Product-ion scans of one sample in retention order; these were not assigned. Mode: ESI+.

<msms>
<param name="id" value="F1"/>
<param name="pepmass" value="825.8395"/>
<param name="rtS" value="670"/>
<peaks>
  <p mz="676.882" intensity="160"/>
  <p mz="624.853" intensity="186"/>
  <p mz="621.159" intensity="200"/>
  <p mz="566.876" intensity="149"/>
  <p mz="556.876" intensity="232"/>
  <p mz="554.394" intensity="175"/>
  <p mz="553.935" intensity="157"/>
  <p mz="498.909" intensity="220"/>
  <p mz="489.882" intensity="146"/>
  <p mz="472.905" intensity="152"/>
  <p mz="430.911" intensity="172"/>
  <p mz="363.928" intensity="172"/>
  <p mz="362.927" intensity="278"/>
  <p mz="331.187" intensity="220"/>
  <p mz="295.945" intensity="169"/>
  <p mz="226.951" intensity="999"/>
  <p mz="197.975" intensity="143"/>
  <p mz="158.970" intensity="169"/>
</peaks>
</msms>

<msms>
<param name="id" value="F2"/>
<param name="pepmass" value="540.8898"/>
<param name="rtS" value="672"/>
<peaks>
  <p mz="364.146" intensity="117"/>
  <p mz="339.138" intensity="130"/>
  <p mz="336.928" intensity="157"/>
  <p mz="315.129" intensity="120"/>
  <p mz="281.141" intensity="155"/>
  <p mz="265.958" intensity="192"/>
  <p mz="264.263" intensity="149"/>
  <p mz="247.955" intensity="146"/>
  <p mz="243.942" intensity="123"/>
  <p mz="226.953" intensity="466"/>
  <p mz="213.054" intensity="168"/>
  <p mz="203.060" intensity="168"/>
  <p mz="200.950" intensity="999"/>
  <p mz="198.974" intensity="141"/>
  <p mz="197.974" intensity="165"/>
  <p mz="162.936" intensity="133"/>
  <p mz="135.004" intensity="306"/>
  <p mz="129.993" intensity="144"/>
</peaks>
</msms>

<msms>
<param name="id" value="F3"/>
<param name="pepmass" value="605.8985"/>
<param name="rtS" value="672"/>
<peaks>
  <p mz="477.341" intensity="190"/>
  <p mz="391.211" intensity="180"/>
  <p mz="368.908" intensity="173"/>
  <p mz="368.068" intensity="170"/>
  <p mz="336.932" intensity="166"/>
  <p mz="322.249" intensity="190"/>
  <p mz="321.160" intensity="190"/>
  <p mz="266.959" intensity="214"/>
  <p mz="265.961" intensity="707"/>
  <p mz="242.936" intensity="177"/>
  <p mz="235.133" intensity="173"/>
  <p mz="227.956" intensity="180"/>
  <p mz="226.951" intensity="741"/>
  <p mz="200.952" intensity="999"/>
  <p mz="167.006" intensity="190"/>
  <p mz="158.967" intensity="720"/>
  <p mz="130.013" intensity="173"/>
  <p mz="129.988" intensity="306"/>
</peaks>
</msms>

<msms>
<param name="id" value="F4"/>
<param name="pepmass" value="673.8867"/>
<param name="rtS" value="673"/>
<peaks>
  <p mz="641.459" intensity="138"/>
  <p mz="491.869" intensity="141"/>
  <p mz="474.953" intensity="155"/>
  <p mz="409.311" intensity="163"/>
  <p mz="401.937" intensity="158"/>
  <p mz="362.930" intensity="241"/>
  <p mz="336.938" intensity="800"/>
  <p mz="301.188" intensity="138"/>
  <p mz="294.948" intensity="174"/>
  <p mz="268.951" intensity="185"/>
  <p mz="265.963" intensity="999"/>
  <p mz="234.895" intensity="155"/>
  <p mz="228.955" intensity="149"/>
  <p mz="226.952" intensity="844"/>
  <p mz="200.952" intensity="817"/>
  <p mz="158.962" intensity="324"/>
  <p mz="129.988" intensity="307"/>
  <p mz="110.066" intensity="149"/>
</peaks>
</msms>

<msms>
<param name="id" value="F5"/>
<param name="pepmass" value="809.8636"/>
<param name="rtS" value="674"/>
<peaks>
  <p mz="582.862" intensity="137"/>
  <p mz="571.839" intensity="131"/>
  <p mz="540.894" intensity="163"/>
  <p mz="498.914" intensity="206"/>
  <p mz="472.896" intensity="218"/>
  <p mz="469.929" intensity="181"/>
  <p mz="404.917" intensity="206"/>
  <p mz="401.939" intensity="312"/>
  <p mz="375.218" intensity="124"/>
  <p mz="362.929" intensity="227"/>
  <p mz="336.927" intensity="380"/>
  <p mz="333.945" intensity="131"/>
  <p mz="294.944" intensity="160"/>
  <p mz="265.966" intensity="312"/>
  <p mz="226.950" intensity="999"/>
  <p mz="200.955" intensity="133"/>
  <p mz="158.962" intensity="373"/>
  <p mz="150.128" intensity="121"/>
</peaks>
</msms>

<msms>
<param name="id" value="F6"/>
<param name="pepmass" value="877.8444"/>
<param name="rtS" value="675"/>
<peaks>
  <p mz="875.703" intensity="198"/>
  <p mz="783.806" intensity="156"/>
  <p mz="750.770" intensity="143"/>
  <p mz="709.852" intensity="140"/>
  <p mz="605.871" intensity="148"/>
  <p mz="540.896" intensity="230"/>
  <p mz="472.903" intensity="333"/>
  <p mz="470.943" intensity="145"/>
  <p mz="469.919" intensity="412"/>
  <p mz="430.924" intensity="552"/>
  <p mz="404.919" intensity="264"/>
  <p mz="403.955" intensity="151"/>
  <p mz="401.947" intensity="193"/>
  <p mz="362.929" intensity="362"/>
  <p mz="333.961" intensity="137"/>
  <p mz="265.959" intensity="148"/>
  <p mz="226.951" intensity="999"/>
  <p mz="90.982" intensity="206"/>
</peaks>
</msms>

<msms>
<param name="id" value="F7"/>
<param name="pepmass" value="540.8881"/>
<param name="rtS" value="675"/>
<peaks>
  <p mz="379.928" intensity="143"/>
  <p mz="349.209" intensity="156"/>
  <p mz="336.930" intensity="163"/>
  <p mz="294.936" intensity="143"/>
  <p mz="266.977" intensity="202"/>
  <p mz="264.282" intensity="179"/>
  <p mz="242.922" intensity="179"/>
  <p mz="227.948" intensity="176"/>
  <p mz="226.951" intensity="133"/>
  <p mz="200.951" intensity="999"/>
  <p mz="197.973" intensity="176"/>
  <p mz="193.833" intensity="156"/>
  <p mz="190.910" intensity="153"/>
  <p mz="174.945" intensity="143"/>
  <p mz="158.962" intensity="605"/>
  <p mz="135.000" intensity="387"/>
  <p mz="131.994" intensity="160"/>
  <p mz="129.986" intensity="143"/>
</peaks>
</msms>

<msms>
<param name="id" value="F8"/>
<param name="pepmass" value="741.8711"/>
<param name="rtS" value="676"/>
<peaks>
  <p mz="691.787" intensity="149"/>
  <p mz="597.511" intensity="126"/>
  <p mz="507.095" intensity="116"/>
  <p mz="469.933" intensity="153"/>
  <p mz="465.199" intensity="118"/>
  <p mz="463.342" intensity="135"/>
  <p mz="447.920" intensity="114"/>
  <p mz="404.910" intensity="184"/>
  <p mz="401.937" intensity="165"/>
  <p mz="362.927" intensity="225"/>
  <p mz="336.930" intensity="343"/>
  <p mz="289.155" intensity="118"/>
  <p mz="268.946" intensity="110"/>
  <p mz="265.962" intensity="999"/>
  <p mz="226.953" intensity="542"/>
  <p mz="200.951" intensity="287"/>
  <p mz="129.990" intensity="118"/>
  <p mz="106.948" intensity="114"/>
</peaks>
</msms>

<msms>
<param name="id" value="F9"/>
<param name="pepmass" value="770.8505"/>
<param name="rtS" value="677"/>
<peaks>
  <p mz="634.884" intensity="45"/>
  <p mz="566.921" intensity="44"/>
  <p mz="566.885" intensity="47"/>
  <p mz="498.908" intensity="55"/>
  <p mz="492.305" intensity="28"/>
  <p mz="455.236" intensity="32"/>
  <p mz="447.170" intensity="29"/>
  <p mz="436.869" intensity="31"/>
  <p mz="431.995" intensity="32"/>
  <p mz="431.956" intensity="27"/>
  <p mz="430.917" intensity="360"/>
  <p mz="363.930" intensity="51"/>
  <p mz="362.929" intensity="507"/>
  <p mz="297.003" intensity="28"/>
  <p mz="294.944" intensity="163"/>
  <p mz="227.957" intensity="33"/>
  <p mz="226.952" intensity="999"/>
  <p mz="158.963" intensity="102"/>
</peaks>
</msms>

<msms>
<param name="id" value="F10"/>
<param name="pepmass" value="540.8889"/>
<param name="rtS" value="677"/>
<peaks>
  <p mz="539.348" intensity="146"/>
  <p mz="501.795" intensity="169"/>
  <p mz="499.280" intensity="117"/>
  <p mz="473.323" intensity="129"/>
  <p mz="373.229" intensity="109"/>
  <p mz="299.924" intensity="172"/>
  <p mz="269.080" intensity="109"/>
  <p mz="265.961" intensity="152"/>
  <p mz="243.941" intensity="200"/>
  <p mz="243.917" intensity="195"/>
  <p mz="242.883" intensity="123"/>
  <p mz="228.951" intensity="149"/>
  <p mz="227.953" intensity="149"/>
  <p mz="226.953" intensity="255"/>
  <p mz="200.954" intensity="999"/>
  <p mz="197.979" intensity="183"/>
  <p mz="158.965" intensity="619"/>
  <p mz="129.990" intensity="163"/>
</peaks>
</msms>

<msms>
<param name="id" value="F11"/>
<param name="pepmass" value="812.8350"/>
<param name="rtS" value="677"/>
<peaks>
  <p mz="809.874" intensity="183"/>
  <p mz="676.863" intensity="278"/>
  <p mz="648.919" intensity="195"/>
  <p mz="608.887" intensity="160"/>
  <p mz="605.910" intensity="219"/>
  <p mz="540.899" intensity="440"/>
  <p mz="537.912" intensity="248"/>
  <p mz="498.915" intensity="313"/>
  <p mz="472.904" intensity="281"/>
  <p mz="469.924" intensity="174"/>
  <p mz="432.922" intensity="157"/>
  <p mz="401.938" intensity="168"/>
  <p mz="362.924" intensity="157"/>
  <p mz="336.926" intensity="278"/>
  <p mz="333.957" intensity="278"/>
  <p mz="242.921" intensity="204"/>
  <p mz="227.958" intensity="180"/>
  <p mz="226.953" intensity="999"/>
</peaks>
</msms>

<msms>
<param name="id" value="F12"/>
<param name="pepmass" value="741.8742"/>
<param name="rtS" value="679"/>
<peaks>
  <p mz="615.395" intensity="179"/>
  <p mz="498.906" intensity="238"/>
  <p mz="472.909" intensity="173"/>
  <p mz="469.928" intensity="279"/>
  <p mz="446.893" intensity="229"/>
  <p mz="431.914" intensity="191"/>
  <p mz="408.227" intensity="182"/>
  <p mz="405.909" intensity="170"/>
  <p mz="404.912" intensity="191"/>
  <p mz="362.935" intensity="314"/>
  <p mz="336.932" intensity="579"/>
  <p mz="294.944" intensity="259"/>
  <p mz="265.961" intensity="999"/>
  <p mz="244.924" intensity="182"/>
  <p mz="242.929" intensity="188"/>
  <p mz="226.951" intensity="858"/>
  <p mz="200.954" intensity="679"/>
  <p mz="158.965" intensity="282"/>
</peaks>
</msms>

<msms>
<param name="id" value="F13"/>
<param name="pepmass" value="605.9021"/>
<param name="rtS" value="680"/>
<peaks>
  <p mz="603.397" intensity="109"/>
  <p mz="436.876" intensity="89"/>
  <p mz="432.925" intensity="98"/>
  <p mz="421.122" intensity="102"/>
  <p mz="389.276" intensity="98"/>
  <p mz="362.936" intensity="91"/>
  <p mz="340.149" intensity="91"/>
  <p mz="336.942" intensity="178"/>
  <p mz="336.920" intensity="132"/>
  <p mz="301.964" intensity="119"/>
  <p mz="294.943" intensity="128"/>
  <p mz="265.962" intensity="554"/>
  <p mz="243.944" intensity="117"/>
  <p mz="230.054" intensity="96"/>
  <p mz="226.952" intensity="419"/>
  <p mz="200.953" intensity="999"/>
  <p mz="158.964" intensity="282"/>
  <p mz="129.984" intensity="195"/>
</peaks>
</msms>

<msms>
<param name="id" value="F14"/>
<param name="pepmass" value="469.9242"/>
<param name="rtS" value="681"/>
<peaks>
  <p mz="373.166" intensity="103"/>
  <p mz="366.133" intensity="131"/>
  <p mz="356.100" intensity="165"/>
  <p mz="340.935" intensity="118"/>
  <p mz="292.974" intensity="152"/>
  <p mz="268.759" intensity="78"/>
  <p mz="265.967" intensity="202"/>
  <p mz="262.076" intensity="81"/>
  <p mz="244.908" intensity="125"/>
  <p mz="243.937" intensity="112"/>
  <p mz="242.934" intensity="134"/>
  <p mz="227.036" intensity="128"/>
  <p mz="226.949" intensity="143"/>
  <p mz="200.950" intensity="156"/>
  <p mz="197.974" intensity="128"/>
  <p mz="158.963" intensity="411"/>
  <p mz="129.988" intensity="999"/>
  <p mz="90.977" intensity="128"/>
</peaks>
</msms>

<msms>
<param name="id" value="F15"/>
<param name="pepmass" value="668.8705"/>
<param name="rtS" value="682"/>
<peaks>
  <p mz="666.399" intensity="84"/>
  <p mz="634.901" intensity="117"/>
  <p mz="566.892" intensity="344"/>
  <p mz="504.859" intensity="90"/>
  <p mz="498.901" intensity="251"/>
  <p mz="472.896" intensity="84"/>
  <p mz="430.979" intensity="78"/>
  <p mz="430.912" intensity="277"/>
  <p mz="414.984" intensity="79"/>
  <p mz="396.901" intensity="91"/>
  <p mz="394.888" intensity="82"/>
  <p mz="366.128" intensity="78"/>
  <p mz="362.925" intensity="285"/>
  <p mz="325.061" intensity="90"/>
  <p mz="229.180" intensity="79"/>
  <p mz="227.947" intensity="87"/>
  <p mz="226.951" intensity="999"/>
  <p mz="158.961" intensity="487"/>
</peaks>
</msms>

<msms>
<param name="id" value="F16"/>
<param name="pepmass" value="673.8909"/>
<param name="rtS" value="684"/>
<peaks>
  <p mz="472.908" intensity="219"/>
  <p mz="447.916" intensity="141"/>
  <p mz="404.919" intensity="155"/>
  <p mz="362.923" intensity="210"/>
  <p mz="336.925" intensity="343"/>
  <p mz="310.933" intensity="138"/>
  <p mz="301.202" intensity="141"/>
  <p mz="268.927" intensity="162"/>
  <p mz="268.135" intensity="148"/>
  <p mz="266.970" intensity="136"/>
  <p mz="265.961" intensity="582"/>
  <p mz="264.925" intensity="148"/>
  <p mz="243.938" intensity="231"/>
  <p mz="242.930" intensity="129"/>
  <p mz="226.949" intensity="918"/>
  <p mz="200.951" intensity="999"/>
  <p mz="158.961" intensity="195"/>
  <p mz="129.988" intensity="191"/>
</peaks>
</msms>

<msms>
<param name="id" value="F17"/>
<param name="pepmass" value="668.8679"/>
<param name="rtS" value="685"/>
<peaks>
  <p mz="666.458" intensity="84"/>
  <p mz="635.898" intensity="84"/>
  <p mz="635.858" intensity="87"/>
  <p mz="634.887" intensity="132"/>
  <p mz="566.894" intensity="170"/>
  <p mz="498.906" intensity="277"/>
  <p mz="437.200" intensity="84"/>
  <p mz="430.916" intensity="321"/>
  <p mz="426.937" intensity="97"/>
  <p mz="362.929" intensity="257"/>
  <p mz="321.191" intensity="99"/>
  <p mz="310.209" intensity="92"/>
  <p mz="296.943" intensity="120"/>
  <p mz="294.935" intensity="203"/>
  <p mz="255.119" intensity="122"/>
  <p mz="226.951" intensity="999"/>
  <p mz="226.914" intensity="102"/>
  <p mz="158.965" intensity="297"/>
</peaks>
</msms>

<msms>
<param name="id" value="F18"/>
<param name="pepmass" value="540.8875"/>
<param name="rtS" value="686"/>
<peaks>
  <p mz="310.931" intensity="100"/>
  <p mz="306.243" intensity="96"/>
  <p mz="267.159" intensity="88"/>
  <p mz="249.103" intensity="105"/>
  <p mz="234.129" intensity="112"/>
  <p mz="228.942" intensity="88"/>
  <p mz="226.950" intensity="278"/>
  <p mz="216.926" intensity="87"/>
  <p mz="209.081" intensity="101"/>
  <p mz="201.952" intensity="114"/>
  <p mz="200.952" intensity="999"/>
  <p mz="197.975" intensity="111"/>
  <p mz="193.050" intensity="94"/>
  <p mz="174.939" intensity="87"/>
  <p mz="158.963" intensity="262"/>
  <p mz="129.990" intensity="111"/>
  <p mz="106.952" intensity="83"/>
  <p mz="90.975" intensity="103"/>
</peaks>
</msms>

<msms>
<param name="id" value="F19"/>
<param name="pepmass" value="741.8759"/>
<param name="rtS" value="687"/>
<peaks>
  <p mz="540.901" intensity="180"/>
  <p mz="472.890" intensity="154"/>
  <p mz="465.218" intensity="207"/>
  <p mz="431.933" intensity="151"/>
  <p mz="418.277" intensity="180"/>
  <p mz="404.911" intensity="579"/>
  <p mz="401.940" intensity="216"/>
  <p mz="393.312" intensity="174"/>
  <p mz="362.926" intensity="325"/>
  <p mz="336.929" intensity="999"/>
  <p mz="333.950" intensity="195"/>
  <p mz="294.940" intensity="310"/>
  <p mz="268.940" intensity="242"/>
  <p mz="265.965" intensity="600"/>
  <p mz="226.952" intensity="925"/>
  <p mz="200.951" intensity="488"/>
  <p mz="158.963" intensity="304"/>
  <p mz="129.992" intensity="192"/>
</peaks>
</msms>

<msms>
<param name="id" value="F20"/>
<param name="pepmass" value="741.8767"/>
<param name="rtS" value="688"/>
<peaks>
  <p mz="664.404" intensity="145"/>
  <p mz="634.875" intensity="162"/>
  <p mz="604.957" intensity="171"/>
  <p mz="567.915" intensity="154"/>
  <p mz="541.235" intensity="145"/>
  <p mz="430.905" intensity="188"/>
  <p mz="402.940" intensity="145"/>
  <p mz="401.936" intensity="219"/>
  <p mz="362.923" intensity="219"/>
  <p mz="336.927" intensity="390"/>
  <p mz="312.906" intensity="157"/>
  <p mz="266.959" intensity="211"/>
  <p mz="265.965" intensity="504"/>
  <p mz="226.950" intensity="999"/>
  <p mz="200.950" intensity="333"/>
  <p mz="161.023" intensity="157"/>
  <p mz="158.961" intensity="228"/>
  <p mz="129.987" intensity="319"/>
</peaks>
</msms>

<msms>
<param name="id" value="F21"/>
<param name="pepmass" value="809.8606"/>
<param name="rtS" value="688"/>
<peaks>
  <p mz="541.888" intensity="199"/>
  <p mz="538.923" intensity="179"/>
  <p mz="537.898" intensity="227"/>
  <p mz="471.815" intensity="204"/>
  <p mz="469.926" intensity="357"/>
  <p mz="447.880" intensity="282"/>
  <p mz="430.922" intensity="322"/>
  <p mz="401.993" intensity="187"/>
  <p mz="401.933" intensity="271"/>
  <p mz="362.931" intensity="256"/>
  <p mz="336.929" intensity="389"/>
  <p mz="325.080" intensity="219"/>
  <p mz="268.957" intensity="213"/>
  <p mz="265.962" intensity="302"/>
  <p mz="226.949" intensity="999"/>
  <p mz="200.952" intensity="190"/>
  <p mz="150.128" intensity="167"/>
  <p mz="106.956" intensity="167"/>
</peaks>
</msms>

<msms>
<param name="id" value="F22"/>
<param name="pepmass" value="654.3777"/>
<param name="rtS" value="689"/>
<peaks>
  <p mz="430.916" intensity="119"/>
  <p mz="409.284" intensity="109"/>
  <p mz="401.931" intensity="201"/>
  <p mz="396.898" intensity="176"/>
  <p mz="383.201" intensity="113"/>
  <p mz="381.201" intensity="113"/>
  <p mz="372.270" intensity="119"/>
  <p mz="371.258" intensity="180"/>
  <p mz="336.931" intensity="243"/>
  <p mz="315.142" intensity="132"/>
  <p mz="276.931" intensity="126"/>
  <p mz="265.961" intensity="163"/>
  <p mz="258.919" intensity="109"/>
  <p mz="243.935" intensity="155"/>
  <p mz="242.930" intensity="145"/>
  <p mz="226.952" intensity="999"/>
  <p mz="200.954" intensity="138"/>
  <p mz="158.963" intensity="180"/>
</peaks>
</msms>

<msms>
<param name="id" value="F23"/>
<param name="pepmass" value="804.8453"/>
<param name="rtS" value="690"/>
<peaks>
  <p mz="802.710" intensity="110"/>
  <p mz="802.096" intensity="150"/>
  <p mz="772.893" intensity="108"/>
  <p mz="770.857" intensity="129"/>
  <p mz="703.887" intensity="150"/>
  <p mz="702.871" intensity="194"/>
  <p mz="634.871" intensity="384"/>
  <p mz="567.887" intensity="126"/>
  <p mz="537.897" intensity="131"/>
  <p mz="498.908" intensity="229"/>
  <p mz="430.917" intensity="491"/>
  <p mz="362.926" intensity="300"/>
  <p mz="295.945" intensity="115"/>
  <p mz="294.931" intensity="255"/>
  <p mz="227.959" intensity="105"/>
  <p mz="226.949" intensity="999"/>
  <p mz="222.902" intensity="103"/>
  <p mz="158.967" intensity="279"/>
</peaks>
</msms>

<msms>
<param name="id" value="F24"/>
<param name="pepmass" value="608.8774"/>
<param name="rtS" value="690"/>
<peaks>
  <p mz="537.030" intensity="116"/>
  <p mz="403.271" intensity="120"/>
  <p mz="336.928" intensity="410"/>
  <p mz="294.949" intensity="111"/>
  <p mz="270.975" intensity="177"/>
  <p mz="269.954" intensity="118"/>
  <p mz="268.935" intensity="157"/>
  <p mz="265.962" intensity="260"/>
  <p mz="243.943" intensity="203"/>
  <p mz="242.929" intensity="166"/>
  <p mz="239.955" intensity="120"/>
  <p mz="229.960" intensity="137"/>
  <p mz="227.942" intensity="118"/>
  <p mz="226.952" intensity="373"/>
  <p mz="200.950" intensity="999"/>
  <p mz="197.975" intensity="122"/>
  <p mz="158.964" intensity="454"/>
  <p mz="129.986" intensity="214"/>
</peaks>
</msms>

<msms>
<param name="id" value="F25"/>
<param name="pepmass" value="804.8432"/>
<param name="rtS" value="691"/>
<peaks>
  <p mz="801.512" intensity="154"/>
  <p mz="770.858" intensity="161"/>
  <p mz="728.591" intensity="149"/>
  <p mz="702.861" intensity="171"/>
  <p mz="650.860" intensity="144"/>
  <p mz="634.875" intensity="142"/>
  <p mz="503.039" intensity="154"/>
  <p mz="498.915" intensity="232"/>
  <p mz="498.894" intensity="305"/>
  <p mz="485.207" intensity="164"/>
  <p mz="432.926" intensity="144"/>
  <p mz="430.910" intensity="511"/>
  <p mz="362.932" intensity="279"/>
  <p mz="294.947" intensity="142"/>
  <p mz="265.966" intensity="190"/>
  <p mz="230.136" intensity="186"/>
  <p mz="226.950" intensity="999"/>
  <p mz="158.963" intensity="574"/>
</peaks>
</msms>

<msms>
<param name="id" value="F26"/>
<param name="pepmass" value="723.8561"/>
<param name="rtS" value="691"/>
<peaks>
  <p mz="707.526" intensity="195"/>
  <p mz="702.878" intensity="203"/>
  <p mz="686.453" intensity="251"/>
  <p mz="685.434" intensity="466"/>
  <p mz="624.845" intensity="183"/>
  <p mz="532.875" intensity="243"/>
  <p mz="481.300" intensity="239"/>
  <p mz="430.914" intensity="422"/>
  <p mz="422.381" intensity="187"/>
  <p mz="416.203" intensity="191"/>
  <p mz="362.929" intensity="430"/>
  <p mz="356.134" intensity="203"/>
  <p mz="341.211" intensity="223"/>
  <p mz="272.981" intensity="211"/>
  <p mz="265.961" intensity="418"/>
  <p mz="227.955" intensity="283"/>
  <p mz="226.950" intensity="999"/>
  <p mz="158.962" intensity="633"/>
</peaks>
</msms>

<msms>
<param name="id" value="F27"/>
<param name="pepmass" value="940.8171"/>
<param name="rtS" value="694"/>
<peaks>
  <p mz="932.833" intensity="164"/>
  <p mz="875.683" intensity="148"/>
  <p mz="770.853" intensity="242"/>
  <p mz="744.487" intensity="148"/>
  <p mz="702.844" intensity="197"/>
  <p mz="673.868" intensity="166"/>
  <p mz="654.298" intensity="188"/>
  <p mz="634.891" intensity="300"/>
  <p mz="567.884" intensity="203"/>
  <p mz="566.884" intensity="345"/>
  <p mz="498.908" intensity="415"/>
  <p mz="433.933" intensity="148"/>
  <p mz="430.910" intensity="406"/>
  <p mz="397.130" intensity="145"/>
  <p mz="362.928" intensity="527"/>
  <p mz="294.944" intensity="330"/>
  <p mz="226.951" intensity="999"/>
  <p mz="174.935" intensity="160"/>
</peaks>
</msms>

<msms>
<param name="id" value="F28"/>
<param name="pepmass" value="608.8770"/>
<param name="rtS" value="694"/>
<peaks>
  <p mz="496.292" intensity="166"/>
  <p mz="434.817" intensity="142"/>
  <p mz="404.922" intensity="147"/>
  <p mz="387.164" intensity="139"/>
  <p mz="364.952" intensity="149"/>
  <p mz="339.168" intensity="130"/>
  <p mz="336.928" intensity="213"/>
  <p mz="327.191" intensity="159"/>
  <p mz="294.946" intensity="183"/>
  <p mz="268.928" intensity="156"/>
  <p mz="265.961" intensity="127"/>
  <p mz="242.952" intensity="149"/>
  <p mz="227.955" intensity="142"/>
  <p mz="226.951" intensity="222"/>
  <p mz="200.950" intensity="999"/>
  <p mz="197.970" intensity="195"/>
  <p mz="158.968" intensity="154"/>
  <p mz="135.015" intensity="142"/>
</peaks>
</msms>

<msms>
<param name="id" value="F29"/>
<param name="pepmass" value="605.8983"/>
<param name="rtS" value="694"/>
<peaks>
  <p mz="458.320" intensity="185"/>
  <p mz="375.139" intensity="218"/>
  <p mz="311.934" intensity="176"/>
  <p mz="298.235" intensity="161"/>
  <p mz="265.959" intensity="661"/>
  <p mz="243.946" intensity="266"/>
  <p mz="242.961" intensity="168"/>
  <p mz="240.063" intensity="170"/>
  <p mz="236.990" intensity="153"/>
  <p mz="227.942" intensity="153"/>
  <p mz="226.951" intensity="891"/>
  <p mz="200.951" intensity="999"/>
  <p mz="198.967" intensity="185"/>
  <p mz="176.973" intensity="159"/>
  <p mz="162.945" intensity="180"/>
  <p mz="158.968" intensity="329"/>
  <p mz="129.989" intensity="155"/>
  <p mz="90.976" intensity="203"/>
</peaks>
</msms>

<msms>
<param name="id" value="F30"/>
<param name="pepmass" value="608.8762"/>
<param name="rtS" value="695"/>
<peaks>
  <p mz="472.907" intensity="259"/>
  <p mz="434.879" intensity="183"/>
  <p mz="404.913" intensity="176"/>
  <p mz="393.316" intensity="206"/>
  <p mz="362.920" intensity="256"/>
  <p mz="338.933" intensity="262"/>
  <p mz="336.924" intensity="999"/>
  <p mz="333.936" intensity="236"/>
  <p mz="323.147" intensity="183"/>
  <p mz="268.947" intensity="236"/>
  <p mz="265.957" intensity="402"/>
  <p mz="246.098" intensity="179"/>
  <p mz="242.934" intensity="176"/>
  <p mz="226.950" intensity="787"/>
  <p mz="200.951" intensity="942"/>
  <p mz="197.977" intensity="186"/>
  <p mz="158.959" intensity="315"/>
  <p mz="130.989" intensity="206"/>
</peaks>
</msms>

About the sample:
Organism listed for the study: Scleractinia
Acquired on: maXis
Preparation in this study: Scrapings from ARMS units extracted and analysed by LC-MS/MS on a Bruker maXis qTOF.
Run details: material: ARMS unit scrapings; setting: coral reef with pH gradient, Papua New Guinea; method: maXis qTOF LC-MS
Study: Papua New Guinea pH gradient ARMS
